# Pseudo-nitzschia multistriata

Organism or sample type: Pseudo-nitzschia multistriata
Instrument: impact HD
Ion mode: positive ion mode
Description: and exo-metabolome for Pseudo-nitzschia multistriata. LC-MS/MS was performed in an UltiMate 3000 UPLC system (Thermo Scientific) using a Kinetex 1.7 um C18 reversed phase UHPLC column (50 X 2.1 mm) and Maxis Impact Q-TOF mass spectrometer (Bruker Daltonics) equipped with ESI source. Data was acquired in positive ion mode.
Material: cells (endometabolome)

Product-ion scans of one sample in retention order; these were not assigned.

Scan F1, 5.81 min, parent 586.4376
strong (>30%): 418.245 474.308 475.311 530.375
medium (5-30%): 306.114 362.178 419.249 476.317 531.380 558.017 586.440

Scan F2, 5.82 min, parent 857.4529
strong (>30%): 631.434 632.438
medium (5-30%): 184.050 347.210 399.242 625.261 629.421 630.423 633.440 857.451
weak (<5%): 329.194 341.038 400.245

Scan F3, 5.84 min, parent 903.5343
strong (>30%): 903.536
medium (5-30%): 609.264 625.267 843.516
weak (<5%): 565.237 575.273 576.280 591.248 593.274 622.022 624.257 844.517 871.506 883.541

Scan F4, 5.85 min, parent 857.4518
strong (>30%): 631.433 632.437
medium (5-30%): 184.049 248.986 325.203 347.208 399.240 400.247 573.239 625.264 629.419 630.428 633.441 857.455

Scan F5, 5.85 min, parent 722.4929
strong (>30%): 495.261 551.327 607.391 608.392 663.455
medium (5-30%): 184.051 439.198 496.266 548.471 549.482 552.330 609.396 664.459
weak (<5%): 440.198

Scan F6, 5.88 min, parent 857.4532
strong (>30%): 631.434 632.436
medium (5-30%): 184.050 325.198 347.210 399.244 625.264 629.416 630.417 633.445 857.451
weak (<5%): 341.041 400.240 626.265

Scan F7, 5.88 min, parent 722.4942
strong (>30%): 495.262 551.326 552.331 607.392 608.398 663.456
medium (5-30%): 184.051 439.196 496.267 497.269 550.490 553.336 609.396 664.459

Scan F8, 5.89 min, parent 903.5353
strong (>30%): 515.240 575.263 576.268
medium (5-30%): 459.213 473.224 487.242 516.246 547.265 577.271 625.261 883.529 884.550 901.565 903.538

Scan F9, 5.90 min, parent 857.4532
strong (>30%): 631.433 632.439
medium (5-30%): 184.049 347.207 399.244 625.267 629.420 630.425 633.443 857.451
weak (<5%): 230.970 307.206 325.203 359.250

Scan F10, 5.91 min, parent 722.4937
strong (>30%): 495.263 496.264 551.326 552.330 607.391 663.454
medium (5-30%): 439.198 440.205 547.472 549.484 553.335 608.396 609.397 664.458

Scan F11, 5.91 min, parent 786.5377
strong (>30%): 122.066 124.056 495.263 551.330 607.388 663.453
medium (5-30%): 125.058 496.266 552.332 555.403 557.410 559.435 608.395 664.462

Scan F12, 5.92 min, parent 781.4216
strong (>30%): 184.050 555.399
medium (5-30%): 124.055 185.054 325.226 556.402 607.380
weak (<5%): 122.064 345.191 551.328 779.537 781.420

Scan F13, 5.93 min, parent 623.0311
strong (>30%): 477.985 540.004 558.016 623.033
medium (5-30%): 289.929 331.942 351.950 393.963 413.970 415.965 455.983 457.978 475.989 541.007

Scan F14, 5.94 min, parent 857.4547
strong (>30%): 631.436 632.437
medium (5-30%): 184.050 347.212 399.242 629.422 630.420 633.450 857.458
weak (<5%): 185.053 348.213 573.229 625.263 634.443

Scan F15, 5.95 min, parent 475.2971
strong (>30%): 251.030 307.096 363.161
medium (5-30%): 151.046 174.992 252.036 253.037 308.099 309.103 364.173 473.336
weak (<5%): 147.090 165.104 179.081

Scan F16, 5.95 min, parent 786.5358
strong (>30%): 122.066 124.056 495.264 551.327 552.333 607.396 663.458
medium (5-30%): 194.982 496.262 555.400 557.402 559.429 608.395 664.462

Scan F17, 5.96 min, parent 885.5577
strong (>30%): 533.251 592.267 593.273 594.278 867.548 885.560
medium (5-30%): 534.257 535.258 595.277 657.449 868.548 869.552
weak (<5%): 561.245 591.262

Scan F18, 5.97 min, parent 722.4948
strong (>30%): 495.263 551.328 552.332 607.392 663.454
medium (5-30%): 184.049 439.196 496.265 497.270 547.466 549.485 553.336 608.394 664.459

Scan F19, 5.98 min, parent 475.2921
strong (>30%): 251.029 307.097 363.163
medium (5-30%): 123.050 124.054 133.075 252.032 308.103 364.167 473.343
weak (<5%): 373.018

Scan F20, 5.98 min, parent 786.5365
strong (>30%): 122.065 124.055 495.262 551.328 607.392 663.453
medium (5-30%): 194.979 496.260 552.331 556.408 557.403 559.437 608.396 664.466

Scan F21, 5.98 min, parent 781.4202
strong (>30%): 184.050 555.397
medium (5-30%): 185.054 325.223 551.328 556.402 607.391 781.424
weak (<5%): 122.063 124.054 345.195 551.250 557.406 663.453

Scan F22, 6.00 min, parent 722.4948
strong (>30%): 495.263 551.326 552.329 607.391 608.393 663.457
medium (5-30%): 184.050 383.130 439.199 496.267 547.469 549.490 553.331 664.461

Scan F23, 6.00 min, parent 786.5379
strong (>30%): 124.056 495.262 551.327 607.391 663.453
medium (5-30%): 122.065 194.981 439.197 496.264 552.331 556.405 557.407 608.397 664.457

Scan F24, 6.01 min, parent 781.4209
strong (>30%): 184.050 555.398
medium (5-30%): 122.067 124.055 185.052 325.225 345.192 495.259 556.402 557.408 778.547
weak (<5%): 186.055 551.246 607.391

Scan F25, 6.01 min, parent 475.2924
strong (>30%): 251.030 307.096 363.162
medium (5-30%): 123.050 252.029 308.101 364.163 475.296
weak (<5%): 174.990

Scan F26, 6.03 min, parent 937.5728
strong (>30%): 492.208 599.253 627.246 659.273 660.279
medium (5-30%): 404.189 432.185 460.181 493.211 523.231 600.254 628.250 629.250 661.271

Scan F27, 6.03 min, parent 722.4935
strong (>30%): 495.263 496.264 551.326 607.390 663.458
medium (5-30%): 439.194 440.202 497.268 548.473 552.332 608.393 664.457 665.465 685.442

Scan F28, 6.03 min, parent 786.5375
strong (>30%): 122.065 124.057 495.263 551.328 552.326 607.388
medium (5-30%): 184.052 194.980 439.195 496.269 557.419 608.388 663.453 664.445

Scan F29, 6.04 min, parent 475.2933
strong (>30%): 251.029 307.097 363.163
medium (5-30%): 95.050 97.030 121.069 252.033 308.102 364.169 473.342
weak (<5%): 269.042 309.110

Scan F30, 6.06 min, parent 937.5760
strong (>30%): 492.210 599.248 627.245 628.249 659.272 660.276
medium (5-30%): 404.186 432.188 493.211 523.230 524.232 600.250 629.255 661.278

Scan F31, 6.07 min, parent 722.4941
strong (>30%): 495.262 496.266 551.326 552.327 607.390 608.393 663.453
medium (5-30%): 184.050 439.198 547.470 548.475 549.484 609.395 664.459

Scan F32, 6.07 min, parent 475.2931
strong (>30%): 251.029 307.095 363.163
medium (5-30%): 124.053 252.031 308.103 364.162
weak (<5%): 109.033 111.047 123.084 155.046 163.087 253.152

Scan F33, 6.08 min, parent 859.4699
strong (>30%): 631.437 633.449 634.454
medium (5-30%): 109.067 184.051 209.134 325.200 347.205 399.237 575.238 625.273 632.440 635.456 857.458

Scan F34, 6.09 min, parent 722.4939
strong (>30%): 495.263 496.265 551.326 552.331 607.393 608.396 663.453
medium (5-30%): 184.049 439.197 547.469 549.482 609.390 664.457 685.438

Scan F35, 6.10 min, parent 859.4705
strong (>30%): 631.431 633.450 634.456
medium (5-30%): 184.050 230.972 349.225 399.244 400.241 573.231 625.259 632.428 635.469 859.467
weak (<5%): 185.055

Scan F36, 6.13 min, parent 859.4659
strong (>30%): 633.450 634.453
medium (5-30%): 184.048 230.970 248.991 349.224 381.234 399.243 575.256 625.261 631.440 632.438 635.465 859.453

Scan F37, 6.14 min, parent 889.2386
strong (>30%): 359.020 608.263 609.270 610.275 887.573
medium (5-30%): 225.022 239.077 299.048 355.057 356.060 549.249 591.258 592.258 611.280

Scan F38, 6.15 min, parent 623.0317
strong (>30%): 477.986 540.004 558.014 623.032
medium (5-30%): 289.929 331.942 351.949 353.945 393.963 413.970 415.965 455.981 475.988 541.007

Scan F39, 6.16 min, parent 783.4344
strong (>30%): 124.056 184.051 495.269 551.327 557.418 558.420 607.392
medium (5-30%): 122.066 325.224 552.332 555.403 608.397 663.458 783.435

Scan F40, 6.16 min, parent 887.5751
strong (>30%): 591.257 608.260 609.268 610.274 887.573
medium (5-30%): 548.245 549.247 550.253 592.260 593.276 611.273 657.441 659.460 867.554

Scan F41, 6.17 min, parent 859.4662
strong (>30%): 633.449
medium (5-30%): 184.054 309.223 331.210 349.228 399.241 625.261 631.441 632.440 634.451 635.446 859.472
weak (<5%): 185.051 325.203

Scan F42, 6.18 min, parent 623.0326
strong (>30%): 477.984 540.004 558.014 623.032
medium (5-30%): 289.930 331.943 351.949 393.964 413.968 415.965 455.982 457.976 475.989 541.005

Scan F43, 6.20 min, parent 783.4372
strong (>30%): 122.065 124.056 184.051 495.263 551.326 557.418 558.418 607.390 663.456
medium (5-30%): 325.219 551.249 552.327 555.404 783.436

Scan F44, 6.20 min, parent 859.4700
strong (>30%): 633.447 634.453
medium (5-30%): 184.050 195.114 230.977 349.224 399.238 400.242 577.274 631.436 632.432 635.458 859.479
weak (<5%): 164.090

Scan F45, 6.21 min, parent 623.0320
strong (>30%): 477.984 540.004 558.015 623.031
medium (5-30%): 289.929 331.942 351.951 393.962 413.969 415.965 455.982 457.978 475.989 541.006

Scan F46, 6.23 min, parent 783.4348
strong (>30%): 124.056 551.327 557.416 558.420 607.390
medium (5-30%): 122.066 184.050 495.262 496.265 552.327 555.396 608.391 663.460 783.432

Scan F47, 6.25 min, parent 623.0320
strong (>30%): 477.984 540.004 623.031
medium (5-30%): 289.930 331.942 351.951 393.962 413.970 415.964 455.983 457.980 475.989 541.006 558.015

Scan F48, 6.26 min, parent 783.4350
strong (>30%): 124.056 184.050 495.263 551.325 557.416 607.388
medium (5-30%): 122.066 325.225 552.328 558.417 559.424 608.397 663.454 664.460

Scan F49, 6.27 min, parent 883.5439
strong (>30%): 591.261 608.262 609.271
medium (5-30%): 548.237 549.247 592.263 593.276 610.272
weak (<5%): 531.235 533.245 550.251 559.234 594.282 883.539

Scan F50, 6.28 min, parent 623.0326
strong (>30%): 477.985 540.004 558.014 623.033
medium (5-30%): 289.929 291.925 331.942 351.950 393.962 413.969 415.967 455.981 475.990 541.006

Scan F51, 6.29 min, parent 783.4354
strong (>30%): 124.056 184.049 495.261 551.327 557.416 607.393
medium (5-30%): 122.065 285.229 325.224 551.247 552.332 555.400 558.422 663.461

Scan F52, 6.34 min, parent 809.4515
strong (>30%): 583.432 584.438
medium (5-30%): 184.051 185.052 353.252 585.440 809.453
weak (<5%): 248.986 345.196 551.248 577.253 581.424

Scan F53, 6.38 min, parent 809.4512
strong (>30%): 184.050 583.433 584.436
medium (5-30%): 185.051 353.255 581.419 585.443 809.449
weak (<5%): 345.192 625.442 806.429 807.553

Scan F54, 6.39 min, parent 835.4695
strong (>30%): 609.448 610.453
medium (5-30%): 184.050 285.227 309.234 325.224 399.243 607.426 611.453 612.475 831.444 832.431 833.447 835.459

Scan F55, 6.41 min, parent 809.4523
strong (>30%): 184.049 583.432 584.437
medium (5-30%): 185.054 353.255 585.442 809.453
weak (<5%): 186.055 285.231 325.224 345.193 579.286 581.424 806.424

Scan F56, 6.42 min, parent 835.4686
strong (>30%): 609.448 610.453
medium (5-30%): 184.049 325.218 399.244 611.462 625.265 832.434 833.431 835.470
weak (<5%): 230.974 285.228 400.237 833.526

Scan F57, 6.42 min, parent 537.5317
strong (>30%): 282.264
medium (5-30%): 281.280 283.267 299.292 363.162
weak (<5%): 300.296

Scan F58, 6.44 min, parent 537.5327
strong (>30%): 282.264
medium (5-30%): 281.280 283.268 299.292
weak (<5%): 300.295 307.098 363.159

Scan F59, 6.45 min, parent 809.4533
strong (>30%): 583.433 584.433
medium (5-30%): 184.050 285.223 345.196 353.255 579.288 585.436 807.436 809.451
weak (<5%): 185.053 325.223 511.254 806.567

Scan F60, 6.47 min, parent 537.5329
strong (>30%): 282.264
medium (5-30%): 281.282 283.268 299.294 307.095 363.162
weak (<5%): 124.057 251.029 364.163

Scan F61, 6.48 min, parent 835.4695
strong (>30%): 609.450 610.456
medium (5-30%): 230.973 285.227 325.210 551.250 611.449 625.265 832.438 835.472
weak (<5%): 184.047 399.244 495.263 626.270

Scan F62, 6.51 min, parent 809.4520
strong (>30%): 184.050 583.432 584.435
medium (5-30%): 185.052 345.191 353.257 579.276 585.444 807.439 809.450
weak (<5%): 267.192 437.224 551.247 625.441

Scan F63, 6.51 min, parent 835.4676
strong (>30%): 609.449 610.450
medium (5-30%): 184.052 325.208 381.223 399.247 611.460 832.438 833.437 835.467
weak (<5%): 248.987 535.267 625.264 832.496

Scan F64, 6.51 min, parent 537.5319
strong (>30%): 282.264
medium (5-30%): 124.057 139.049 251.029 281.281 283.269 307.097 363.162 364.160
weak (<5%): 95.049 109.065 299.285 308.100 420.228

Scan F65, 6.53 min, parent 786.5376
strong (>30%): 122.066 124.056 495.263 551.326 552.329 559.433 607.392 663.455
medium (5-30%): 496.266 557.417 560.436 561.446 608.389 664.456

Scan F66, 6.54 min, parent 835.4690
strong (>30%): 609.448 610.453
medium (5-30%): 184.049 325.221 399.240 611.455 625.256 832.439 833.445 835.468
weak (<5%): 123.085 285.208 326.219 551.251

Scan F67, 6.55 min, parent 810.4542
strong (>30%): 583.433
medium (5-30%): 184.050 285.223 327.179 353.254 511.247 584.436 585.451 586.448 807.441 808.433 810.450
weak (<5%): 581.410 587.463

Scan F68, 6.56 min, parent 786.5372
strong (>30%): 122.065 124.056 495.264 551.326 559.431 607.392 608.395 663.456
medium (5-30%): 439.201 496.267 552.329 557.416 560.435 664.462

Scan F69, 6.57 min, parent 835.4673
strong (>30%): 609.448 610.452
medium (5-30%): 184.051 230.972 285.223 325.219 341.046 399.241 551.251 611.456 831.433 833.456 833.573 835.465

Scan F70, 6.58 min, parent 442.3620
strong (>30%): 176.046 442.362
medium (5-30%): 177.051
weak (<5%): 149.030

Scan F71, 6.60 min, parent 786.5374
strong (>30%): 124.056 495.262 551.326 607.391 663.455
medium (5-30%): 122.065 125.059 439.198 496.265 552.330 559.431 560.435 608.393 664.459

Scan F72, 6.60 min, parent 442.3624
strong (>30%): 176.046 442.362
medium (5-30%): 177.050

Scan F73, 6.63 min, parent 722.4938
strong (>30%): 495.262 551.327 552.330 607.391 608.394 663.455
medium (5-30%): 439.197 496.266 497.269 553.334 609.398 664.459 685.438
weak (<5%): 440.200

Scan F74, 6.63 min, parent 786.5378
strong (>30%): 124.056 495.261 551.326 607.390 663.456
medium (5-30%): 122.065 125.060 439.198 496.266 552.330 559.432 608.393 609.397 664.457

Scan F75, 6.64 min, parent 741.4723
strong (>30%): 495.261 551.327 552.329 607.392 608.393 663.454
medium (5-30%): 80.011 194.980 439.197 440.202 496.265 553.336 609.395 664.460

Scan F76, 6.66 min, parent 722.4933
strong (>30%): 495.262 551.326 552.329 607.391 608.394 663.455
medium (5-30%): 439.196 496.264 553.334 609.396 664.457 685.438
weak (<5%): 440.201 497.269

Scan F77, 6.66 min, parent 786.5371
strong (>30%): 124.056 495.261 551.326 607.391 663.455
medium (5-30%): 122.065 125.059 439.197 496.264 552.329 559.433 608.394 609.398 664.459

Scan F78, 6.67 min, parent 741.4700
strong (>30%): 495.262 551.326 552.330 607.389 663.454
medium (5-30%): 80.010 194.979 439.196 496.266 497.271 553.327 608.393 609.394 664.457

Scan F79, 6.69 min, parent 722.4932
strong (>30%): 495.262 551.326 552.330 607.390 608.394 663.455
medium (5-30%): 439.196 440.199 496.264 553.334 609.398 664.458 665.460 685.439

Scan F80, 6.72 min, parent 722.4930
strong (>30%): 495.262 551.327 552.331 607.391 608.395 663.456
medium (5-30%): 439.198 440.199 496.266 497.270 553.335 609.398 664.460 665.461

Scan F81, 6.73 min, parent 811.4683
strong (>30%): 583.430 585.449 808.444
medium (5-30%): 285.202 285.232 345.190 351.240 581.217 584.434 586.457 587.455 625.450 809.450 811.460

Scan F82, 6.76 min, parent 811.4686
strong (>30%): 583.432 584.433 585.447 586.446
medium (5-30%): 230.972 345.196 351.252 353.252 511.250 555.215 587.457 808.440 809.451 811.462

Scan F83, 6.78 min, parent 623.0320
strong (>30%): 477.986 540.004 558.014 623.032
medium (5-30%): 289.928 290.912 331.942 351.949 393.963 413.968 415.963 455.982 475.988 541.007

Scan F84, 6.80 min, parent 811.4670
strong (>30%): 583.428 585.445 586.445
medium (5-30%): 285.225 297.232 351.237 353.262 579.289 584.438 587.458 808.441 809.447 811.463
weak (<5%): 345.201

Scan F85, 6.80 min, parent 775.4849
strong (>30%): 184.050 775.483
medium (5-30%): 116.110 185.055 285.228 495.263 533.256 551.327 552.319 592.269 593.272 594.282 607.390 773.443

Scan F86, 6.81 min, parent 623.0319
strong (>30%): 477.984 540.003 558.015 623.032
medium (5-30%): 289.928 331.941 351.949 373.955 393.962 413.968 415.966 455.982 475.989 541.006

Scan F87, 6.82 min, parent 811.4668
strong (>30%): 583.436 585.448 586.447
medium (5-30%): 146.127 230.973 283.207 351.245 577.266 579.281 584.429 587.458 808.437 809.447 811.469

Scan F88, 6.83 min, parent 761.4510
strong (>30%): 535.431
medium (5-30%): 102.094 151.049 184.050 189.069 325.222 495.261 536.437 537.438 551.249 551.328 552.325 607.393 761.446

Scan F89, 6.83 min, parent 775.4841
strong (>30%): 184.050
medium (5-30%): 495.267 547.435 551.325 593.281 594.272 607.394 663.456 775.483
weak (<5%): 185.051

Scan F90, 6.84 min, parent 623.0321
strong (>30%): 477.984 540.003 558.017 623.032
medium (5-30%): 289.929 331.940 349.954 351.950 393.961 413.969 415.965 455.980 475.990 541.005

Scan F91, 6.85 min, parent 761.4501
strong (>30%): 535.431 536.436
medium (5-30%): 100.042 184.050 189.070 285.229 325.224 495.264 537.430 551.249 551.328 552.328 607.392 663.453
